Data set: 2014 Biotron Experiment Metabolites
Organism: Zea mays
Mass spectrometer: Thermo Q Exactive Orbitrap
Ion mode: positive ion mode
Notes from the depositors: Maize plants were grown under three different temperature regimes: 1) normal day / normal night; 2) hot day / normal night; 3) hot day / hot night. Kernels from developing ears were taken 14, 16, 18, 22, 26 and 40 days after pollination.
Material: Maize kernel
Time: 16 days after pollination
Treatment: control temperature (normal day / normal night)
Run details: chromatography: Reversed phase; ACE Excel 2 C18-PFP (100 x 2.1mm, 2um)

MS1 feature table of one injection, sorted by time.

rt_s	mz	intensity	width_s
746	318.1291	1.7e5	3
746	579.2946	1.2e5	3
746	102.0616	1.2e5	2
746	102.0458	1.0e5	13
746	83.0815	9.5e4	7
747	104.0309	5.7e5	22
747	206.0968	1.7e5	12
747	413.2894	1.5e5	4
747	171.1382	1.4e5	13
747	143.0609	9.7e4	4
747	94.5465	1.4e5	9
747	102.0079	9.7e4	2
747	102.0232	1.0e5	16
748	89.5074	4.2e5	4
749	110.5224	4.4e5	5
749	415.2122	1.7e5	5
749	83.0811	9.5e4	2
749	437.1943	6.0e5	4
750	189.6071	2.4e5	4
750	199.1696	1.8e5	5
750	129.1279	1.0e6	4
750	170.1543	9.8e4	5
750	111.1174	2.8e5	5
751	83.0811	1.0e5	2
751	110.5223	3.9e5	2
751	89.5073	3.3e5	3
751	269.2114	1.6e5	4
751	94.5462	1.6e5	10
752	158.9646	1.1e5	116
752	149.0236	9.9e4	5
752	177.0549	4.8e5	5
752	223.0969	4.1e5	5
752	89.5073	3.8e5	3
752	288.2898	1.3e5	7
752	102.0074	1.0e5	5
753	314.2692	9.3e4	6
754	354.2855	1.3e6	5
754	359.2410	6.0e5	5
754	110.5225	4.1e5	4
754	336.2509	3.5e5	7
